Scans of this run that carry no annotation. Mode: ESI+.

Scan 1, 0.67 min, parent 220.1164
above 50% of base peak: 108.0673, 185.0819, 186.0891, 218.0808
15-50%: 103.0544, 107.0566, 120.0809, 124.0754, 134.0583, 158.0645

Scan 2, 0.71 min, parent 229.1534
above 50% of base peak: 215.0922
15-50%: 105.0707, 136.0752, 136.1114, 138.0909, 159.0866, 164.1053, 182.1164, 184.1361, 200.0675

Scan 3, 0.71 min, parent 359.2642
above 50% of base peak: 129.1020, 185.1649
15-50%: 130.0869, 148.0604, 166.0515, 171.0815, 183.1508, 186.1713, 197.1677, 357.1946

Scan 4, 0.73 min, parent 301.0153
above 50% of base peak: 185.0822, 186.0899, 221.0580
15-50%: 108.0683, 204.0317, 223.0553
4-15%: 107.0602, 187.0917, 219.0416, 222.0611

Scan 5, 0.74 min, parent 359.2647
above 50% of base peak: 129.1017, 185.1646
15-50%: 147.1097, 197.1645, 227.1306, 239.0673, 240.1246, 268.1283, 323.0618, 357.1969

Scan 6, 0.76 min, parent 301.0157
above 50% of base peak: 186.0895, 221.0589
15-50%: 108.0681, 185.0815
4-15%: 107.0597, 187.0927, 204.0314, 219.0420, 222.0610, 223.0551

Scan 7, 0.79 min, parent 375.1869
above 50% of base peak: 375.1859
15-50%: 102.0535, 170.0535, 216.0974
4-15%: 101.0695, 110.0703, 132.0746, 132.1035, 157.0628, 208.0949

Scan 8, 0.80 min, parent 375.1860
above 50% of base peak: 375.1858
15-50%: 110.0701, 130.0485, 139.0494, 199.0698, 217.1313
4-15%: 111.0443, 150.0553, 171.0775, 216.1248

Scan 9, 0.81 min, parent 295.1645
above 50% of base peak: 120.0813, 151.0864, 279.1306, 295.1618
15-50%: 109.0754, 149.1062, 159.0898, 179.0827, 197.0363, 249.1214

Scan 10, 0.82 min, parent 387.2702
above 50% of base peak: 211.1538, 274.1874, 387.2686
15-50%: 110.0720, 112.0881, 140.0757, 169.1334, 187.1063, 243.1342, 370.2351

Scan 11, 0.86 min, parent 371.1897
above 50% of base peak: 371.1891
15-50%: 120.0836, 130.0519, 130.0845, 136.0743, 147.0786, 164.0657, 180.1020, 241.1279, 294.1437

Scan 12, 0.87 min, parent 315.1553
above 50% of base peak: 136.0748, 195.1097, 286.1484, 313.1775
15-50%: 141.0671, 167.0803, 173.1280, 185.0919, 225.1221, 287.1555

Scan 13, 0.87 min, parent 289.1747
above 50% of base peak: 289.1763
15-50%: 101.0590, 110.0700, 131.0796, 162.0555, 171.0866, 172.0759, 189.1222, 191.0786, 214.0860

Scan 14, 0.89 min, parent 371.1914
above 50% of base peak: 371.1924
15-50%: 147.0807, 200.1037
4-15%: 129.0979, 146.0900, 158.0798, 176.0655, 194.1119, 271.1368, 369.1818

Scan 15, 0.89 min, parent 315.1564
above 50% of base peak: 173.1266, 185.0913, 225.1235, 286.1515
15-50%: 141.0668, 195.1101, 202.0871, 226.1234, 287.1577, 313.1786

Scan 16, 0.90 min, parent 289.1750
above 50% of base peak: 289.1753
15-50%: 101.0592, 136.0756, 189.1236
4-15%: 100.0759, 110.0704, 126.0912, 129.1035, 142.0878, 243.1412

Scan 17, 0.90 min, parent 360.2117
above 50% of base peak: 185.1636
15-50%: 129.1003, 134.0643, 138.0526, 140.0664, 141.0986, 185.0912, 201.0908, 243.0812, 323.0687

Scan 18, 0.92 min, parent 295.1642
above 50% of base peak: 120.0797, 149.1065, 195.1100, 295.1687
15-50%: 114.0557, 129.1004, 130.0849, 161.0678, 177.1001, 293.1489

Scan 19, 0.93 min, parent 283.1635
above 50% of base peak: 183.1117, 283.1666
15-50%: 105.0680, 110.0698, 120.0818, 137.0708, 146.0611, 165.0982, 203.0827, 249.0847

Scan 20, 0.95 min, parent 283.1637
above 50% of base peak: 183.1116, 283.1634
15-50%: 101.0592, 137.0668, 140.0665, 161.0735, 166.0516, 175.0879, 180.1049, 193.1002

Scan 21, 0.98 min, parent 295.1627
above 50% of base peak: 120.0805, 149.1074, 295.1657
15-50%: 121.0869, 135.0925, 157.1087, 161.1046, 177.1072, 211.1528, 231.1169

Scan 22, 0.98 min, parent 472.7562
above 50% of base peak: 129.1029, 185.1643, 188.0674
15-50%: 156.0746, 162.0529, 210.0929, 213.1561, 215.1331, 244.1295, 323.1603

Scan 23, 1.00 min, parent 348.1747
above 50% of base peak: 144.0638, 167.0808, 285.1343, 346.1624
15-50%: 126.0543, 138.0917, 173.1319, 188.0718, 189.0881, 197.1262

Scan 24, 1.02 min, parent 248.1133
above 50% of base peak: 202.0721, 214.0693, 215.0801, 217.0947, 230.1022, 248.1131
15-50%: 203.0779, 216.0856, 218.1046, 231.1099

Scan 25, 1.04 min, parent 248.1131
above 50% of base peak: 215.0786, 230.1029, 248.1121
15-50%: 151.0428, 202.0716, 203.0804, 214.0725, 216.0866, 217.0936, 231.1102

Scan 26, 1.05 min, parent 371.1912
above 50% of base peak: 371.1913
4-15%: 129.1039, 130.0473, 130.0860, 147.0755, 169.0946, 193.0910, 200.1019, 208.0983, 253.0882

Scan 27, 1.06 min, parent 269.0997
above 50% of base peak: 120.0790, 137.0605
15-50%: 121.0877, 130.0613, 138.0617, 152.0704, 164.0718, 182.0739, 188.0722, 251.1385

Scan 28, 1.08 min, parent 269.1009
above 50% of base peak: 137.0592
15-50%: 91.0569, 110.0709, 120.0782, 128.1084, 134.0969, 148.0876, 152.0717, 179.1221, 249.1236

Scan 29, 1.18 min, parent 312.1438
above 50% of base peak: 121.0641, 195.0642, 211.1046
15-50%: 101.0584, 120.0569, 136.0730, 149.0585, 193.0918, 202.0155, 292.1212

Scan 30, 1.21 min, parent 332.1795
above 50% of base peak: 102.0560, 130.0840, 155.0798, 173.0923, 294.0569
15-50%: 132.1033, 175.1067, 185.0957, 233.1470, 330.1382

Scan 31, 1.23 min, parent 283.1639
above 50% of base peak: 165.0542, 183.1117, 283.1653
4-15%: 101.0592, 109.0678, 123.0475, 137.1048, 166.0578, 184.1134, 208.0988

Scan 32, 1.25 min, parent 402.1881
above 50% of base peak: 110.0733, 136.0786
15-50%: 129.1015, 130.0644, 150.0569, 187.1062, 197.1302, 248.1126, 266.1245, 383.2148

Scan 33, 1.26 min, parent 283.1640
above 50% of base peak: 165.0544, 183.1128, 283.1634
15-50%: 101.0598
4-15%: 123.0457, 136.0731, 137.0592, 137.1080, 183.1407, 281.1471

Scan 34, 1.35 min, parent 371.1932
above 50% of base peak: 371.1895
15-50%: 129.1013, 164.0726, 208.0962
4-15%: 116.0692, 147.0780, 199.1797, 269.1472, 322.1526, 353.1890

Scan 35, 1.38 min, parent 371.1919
above 50% of base peak: 371.1886
15-50%: 129.1018
4-15%: 110.0681, 130.0493, 147.0744, 190.0838, 199.1806, 208.0937, 271.0768, 311.1697

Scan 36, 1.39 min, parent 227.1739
above 50% of base peak: 126.0535
15-50%: 116.0699, 136.0752, 140.0803, 161.1102, 165.0624, 180.1049, 181.1425, 208.1102, 210.0771

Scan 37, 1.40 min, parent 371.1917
above 50% of base peak: 371.1906
15-50%: 130.0515
4-15%: 129.1035, 138.0652, 144.0797, 165.1135, 192.1057, 208.1369, 243.1307, 353.1810

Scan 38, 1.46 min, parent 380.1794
above 50% of base peak: 120.0804
15-50%: 116.0682, 129.1026, 136.0731, 171.0800, 204.1018, 219.1476
4-15%: 130.0664, 166.0835, 178.0792

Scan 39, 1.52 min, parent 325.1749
above 50% of base peak: 225.1214
15-50%: 121.0846, 125.0715, 166.0880, 205.1084, 210.1139, 224.0803, 293.0517, 311.0629, 325.1744

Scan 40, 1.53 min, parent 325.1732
above 50% of base peak: 225.1225, 325.1751
15-50%: 120.0799, 125.0705, 136.0722, 167.0822, 189.0957, 210.1150, 311.0625, 323.1616

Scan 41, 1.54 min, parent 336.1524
above 50% of base peak: 136.0736, 246.1217, 258.1230, 276.1309
15-50%: 134.0621, 182.0396, 193.0965, 219.1109, 300.1355, 318.1469

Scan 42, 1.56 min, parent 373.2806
above 50% of base peak: 371.1913
15-50%: 129.1030
4-15%: 159.1128, 175.1165, 199.1826, 209.0951, 211.0787, 270.1357, 311.1675, 353.1819

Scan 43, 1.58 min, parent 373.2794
above 50% of base peak: 371.1901
15-50%: 129.1018, 197.1613, 283.1349
4-15%: 130.0832, 187.1047, 192.1031, 199.1864, 224.1733, 356.1877

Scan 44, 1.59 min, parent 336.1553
above 50% of base peak: 258.1213, 276.1321
15-50%: 136.0762, 188.0872, 193.0966, 246.1198, 254.1381, 300.1357, 318.1392, 334.1441

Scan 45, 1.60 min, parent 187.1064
above 50% of base peak: 107.0720, 129.1032, 131.0677, 144.0443, 144.0791, 152.1456
15-50%: 106.0530, 108.0414, 145.0800, 146.0909

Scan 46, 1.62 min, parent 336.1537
above 50% of base peak: 136.0736, 258.1205, 276.1306
15-50%: 120.0812, 188.0746, 205.9843, 212.1133, 240.1145, 246.1219, 300.1359

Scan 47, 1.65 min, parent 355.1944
above 50% of base peak: 136.0734
15-50%: 120.0796, 136.0371, 137.0774, 138.0862, 208.1310, 210.1177, 236.1262, 266.1374, 355.1900

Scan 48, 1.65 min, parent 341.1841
above 50% of base peak: 341.1808
15-50%: 120.0780, 136.0758, 162.0861, 168.0972, 178.0501, 180.0722, 181.1042, 200.1296, 229.1548

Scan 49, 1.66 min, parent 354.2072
above 50% of base peak: 136.0758
15-50%: 120.0798, 129.1034, 163.0809, 196.0572, 208.0976, 236.1304, 237.1264, 283.0159, 352.1648

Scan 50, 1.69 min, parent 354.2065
above 50% of base peak: 136.0766
15-50%: 110.0676, 141.0648, 146.0651, 193.1044, 218.1216, 236.1216, 239.1437, 240.1303, 352.2245

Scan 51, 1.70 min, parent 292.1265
above 50% of base peak: 136.0750
15-50%: 110.0726, 205.9863
4-15%: 108.0479, 119.0496, 144.0802, 188.0708, 196.0997, 214.0890, 290.1229

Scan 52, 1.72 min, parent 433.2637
above 50% of base peak: 173.1282
15-50%: 129.1033, 185.1246, 201.1206, 237.0685
4-15%: 101.0714, 120.0784, 187.1088, 215.1389, 238.0791

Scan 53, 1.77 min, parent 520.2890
above 50% of base peak: 173.1304
15-50%: 129.1031, 132.0828, 171.1139, 196.0580, 201.1222, 216.0941, 243.1319, 401.2320, 450.1974

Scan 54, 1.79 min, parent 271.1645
above 50% of base peak: 110.0712, 271.1657
15-50%: 108.0805, 112.0745, 118.0661, 130.0637, 136.0748, 165.0779, 186.0896, 197.1303

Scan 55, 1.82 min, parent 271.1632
above 50% of base peak: 271.1641
15-50%: 108.0827, 110.0704, 129.1044, 154.0863, 156.0830, 157.1101, 167.0776, 171.1138, 203.1252

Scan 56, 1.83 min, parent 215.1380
above 50% of base peak: 144.0807
15-50%: 100.0228, 103.0512, 107.0502, 136.0403, 143.0732, 145.0621, 145.0889, 155.0659, 180.0959

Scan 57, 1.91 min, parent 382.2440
above 50% of base peak: 110.0707, 178.1330
15-50%: 136.0377, 174.0574, 178.0477, 196.0559, 223.1551, 251.1451, 269.1540, 324.1927

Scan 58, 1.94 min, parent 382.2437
above 50% of base peak: 110.0717, 223.1548
15-50%: 120.0777, 136.0757, 155.0699, 166.0529, 178.0490, 178.1322, 206.1286, 252.1513

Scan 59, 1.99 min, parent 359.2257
above 50% of base peak: 183.1134, 196.1441, 197.1270
15-50%: 116.0692, 129.0683, 136.0769, 152.1055, 305.0556, 341.2129, 357.1837

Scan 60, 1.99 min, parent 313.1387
above 50% of base peak: 208.0961, 218.0864, 236.0897, 260.0936, 279.0398, 297.0488
15-50%: 192.0981, 196.0981, 208.0249, 235.0457

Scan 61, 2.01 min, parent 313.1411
above 50% of base peak: 208.0959, 260.0929, 279.0374, 297.0514
15-50%: 150.0552, 162.0913, 192.1026, 218.0802, 236.0857, 251.0473

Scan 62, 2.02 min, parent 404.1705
above 50% of base peak: 150.0554, 404.1681
15-50%: 129.0960, 136.0383, 157.1311, 159.0886, 187.1438, 286.1103, 304.1237, 373.1571

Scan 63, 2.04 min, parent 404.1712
above 50% of base peak: 304.1105, 404.1683
15-50%: 110.0717, 128.0737, 157.1319, 178.0496, 185.1258, 208.0992, 286.1134, 402.1867

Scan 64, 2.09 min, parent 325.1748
above 50% of base peak: 189.1019, 207.1122, 325.1746
15-50%: 110.0669, 136.0710, 146.0620, 164.0765, 178.0488, 208.1141, 307.1534

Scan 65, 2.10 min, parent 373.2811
above 50% of base peak: 129.1028
15-50%: 115.0548, 130.0448, 157.1364, 189.1210, 197.1702, 200.1038, 224.1759, 242.1904, 371.1985

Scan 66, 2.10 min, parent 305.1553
above 50% of base peak: 305.1563
15-50%: 120.0827, 136.0743, 144.0806, 146.0905, 156.0804, 188.0719, 226.0116, 273.1237, 274.1308

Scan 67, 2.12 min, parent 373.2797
above 50% of base peak: 129.1018
15-50%: 109.0564, 136.0389, 178.0514, 197.1633, 200.1052, 242.1877, 371.1923
4-15%: 215.1456, 283.1312

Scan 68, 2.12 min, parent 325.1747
above 50% of base peak: 207.1114, 325.1745
15-50%: 189.1022
4-15%: 120.0816, 136.0355, 182.0900, 196.0591, 208.1156, 225.1219, 270.1156

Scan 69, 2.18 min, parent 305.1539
above 50% of base peak: 305.1568
15-50%: 136.0447, 136.0753, 188.0688, 205.0961, 213.1027, 227.1161, 258.0466, 273.1223, 274.1320

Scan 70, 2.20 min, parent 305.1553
above 50% of base peak: 305.1561
15-50%: 110.0721, 114.0516, 130.0648, 134.1020, 144.0774, 146.0615, 178.0475, 258.1161, 274.1266

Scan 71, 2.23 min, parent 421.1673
above 50% of base peak: 421.1671
15-50%: 167.0878, 174.1281, 196.0615, 245.1102, 403.1545
4-15%: 171.0897, 178.0474, 226.1012, 249.1191

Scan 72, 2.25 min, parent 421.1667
above 50% of base peak: 421.1695
15-50%: 129.1015, 403.1541
4-15%: 136.0712, 164.1084, 166.0861, 173.1287, 178.0473, 196.0581, 225.0729

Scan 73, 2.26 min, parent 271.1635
above 50% of base peak: 271.1641
15-50%: 136.0737, 154.0857
4-15%: 94.0669, 108.0820, 152.0773, 169.0721, 170.0595, 171.1073, 235.1505

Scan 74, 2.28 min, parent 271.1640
above 50% of base peak: 271.1636
15-50%: 136.0745, 154.0859
4-15%: 98.0963, 108.0835, 120.0775, 134.0967, 144.0991, 170.0543, 171.1139

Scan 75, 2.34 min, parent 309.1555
above 50% of base peak: 129.0256, 144.0640, 181.0482, 225.0764, 275.0897
15-50%: 184.1081, 187.0781, 231.0652, 276.0923, 307.1665

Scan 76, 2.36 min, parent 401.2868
above 50% of base peak: 399.2151, 401.2866
15-50%: 110.0719, 136.0750, 225.1713, 242.1950, 271.1750, 288.1984, 289.2071, 299.1598

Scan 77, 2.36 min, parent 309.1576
above 50% of base peak: 144.0654, 181.0470, 225.0731, 275.0882
15-50%: 136.0745, 175.1144, 231.0646, 231.1081, 248.1200, 307.1623

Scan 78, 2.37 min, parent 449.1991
above 50% of base peak: 449.1967
15-50%: 110.0708, 119.0465, 132.0833, 158.0968, 173.1280, 187.1447, 199.0677, 243.1333, 447.1904

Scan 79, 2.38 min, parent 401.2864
above 50% of base peak: 225.1704, 288.2022, 399.2145, 401.2875
15-50%: 112.0886, 115.0850, 140.0783, 157.1059, 271.1763, 384.2594

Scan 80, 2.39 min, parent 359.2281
above 50% of base peak: 182.1279, 183.1124, 196.1433, 197.1282
15-50%: 101.0731, 129.0633, 141.0639, 167.0827, 201.1237, 219.1451

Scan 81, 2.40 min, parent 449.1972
above 50% of base peak: 449.1979
15-50%: 110.0722, 136.0754, 209.0929, 213.0735, 223.1025, 236.0520, 285.1080, 308.0954, 331.1592

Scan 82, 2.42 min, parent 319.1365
above 50% of base peak: 159.1123, 319.1374
15-50%: 114.0912, 143.1178
4-15%: 150.0515, 160.1127, 233.1395, 261.1279, 262.1315, 277.1286

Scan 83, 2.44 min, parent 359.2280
above 50% of base peak: 183.1115, 196.1425, 197.1292, 201.1232
15-50%: 129.0650, 129.1013, 136.0743, 138.0917, 156.1017, 214.1570

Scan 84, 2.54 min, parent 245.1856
above 50% of base peak: 197.0705, 215.0798
15-50%: 170.0601, 198.0714, 216.0843
4-15%: 120.0817, 169.0757, 171.0663, 179.0611, 180.0607

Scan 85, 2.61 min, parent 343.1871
above 50% of base peak: 187.1076, 343.1835
15-50%: 111.0522, 129.1039, 136.0749, 152.0716, 228.1275, 307.0678, 325.0777, 341.1633

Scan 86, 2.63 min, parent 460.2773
above 50% of base peak: 159.1136, 187.1068
15-50%: 136.0747, 143.1155, 160.1172, 185.1278, 187.1454, 201.1223, 238.1014, 300.1924

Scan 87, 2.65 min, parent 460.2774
above 50% of base peak: 159.1127
15-50%: 110.0706, 157.1329, 161.0909, 166.0581, 185.1298, 187.1077, 187.1445, 282.1809, 300.1913

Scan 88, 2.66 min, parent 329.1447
above 50% of base peak: 120.0805, 210.1124
15-50%: 103.0551, 116.0716, 129.1015, 165.0515, 215.1400, 283.1184, 327.1885
4-15%: 136.0758

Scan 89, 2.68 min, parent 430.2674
above 50% of base peak: 143.1180
15-50%: 136.0776, 171.1123, 228.1334
4-15%: 110.0694, 129.1016, 157.1309, 215.1414, 234.0756, 295.0888

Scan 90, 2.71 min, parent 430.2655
above 50% of base peak: 143.1178, 171.1125, 228.1325
15-50%: 129.1019, 185.1644, 186.1238, 203.1389
4-15%: 215.1356, 216.1423, 234.0790

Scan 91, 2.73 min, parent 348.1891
above 50% of base peak: 110.0717, 166.0615, 237.1338
15-50%: 187.1052, 209.1390, 220.1077, 223.1557, 238.1364, 251.1480
4-15%: 178.1327

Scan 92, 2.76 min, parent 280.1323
above 50% of base peak: 120.0820, 165.0668, 180.1015
15-50%: 119.0613, 121.0864, 136.0768, 148.0762, 149.0702, 181.1012, 233.1634

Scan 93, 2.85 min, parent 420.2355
above 50% of base peak: 110.0703, 129.1015, 136.0753, 158.0937, 231.1145, 418.1931
15-50%: 207.0809, 214.0792, 215.1373, 225.1224

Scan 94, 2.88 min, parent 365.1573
above 50% of base peak: 363.1621
15-50%: 120.0804, 129.1032, 182.0800, 305.1564
4-15%: 136.0760, 137.0593, 157.0903, 161.0617, 217.1040

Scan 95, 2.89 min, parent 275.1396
above 50% of base peak: 132.0814
15-50%: 103.0546, 105.0702, 110.0739, 120.0824, 129.1013, 130.0633, 160.0480, 176.0707, 230.1163

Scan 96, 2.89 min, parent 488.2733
above 50% of base peak: 129.1022, 132.1013, 143.1194, 171.1110, 187.0716, 215.1381, 243.1332, 286.1403
15-50%: 187.1093, 200.1401

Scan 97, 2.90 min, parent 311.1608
above 50% of base peak: 311.1616
15-50%: 193.0980, 209.1283, 211.1075, 309.1817
4-15%: 111.0549, 129.1026, 149.0721, 212.1098, 293.1490

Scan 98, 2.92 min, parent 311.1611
above 50% of base peak: 311.1602
15-50%: 193.0981, 209.1279, 211.1075, 309.1825
4-15%: 112.0400, 191.1173, 194.0988, 212.1169, 293.1470

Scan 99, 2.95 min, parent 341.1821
above 50% of base peak: 120.0817, 129.1046, 135.1170, 220.1667
15-50%: 110.0722, 138.0585, 164.0707, 170.0614, 255.0708, 339.1919

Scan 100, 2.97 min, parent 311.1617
above 50% of base peak: 120.0813, 311.1612
15-50%: 110.0718, 156.0766, 193.0977, 211.1077
4-15%: 112.0400, 201.1227, 293.1489, 309.1838

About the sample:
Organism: Homo sapiens
Instrument: maXis
Study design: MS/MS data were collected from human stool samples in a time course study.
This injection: method: maXis instrument, MS/MS; material: stool
Data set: Human Stool Study from Human Stool
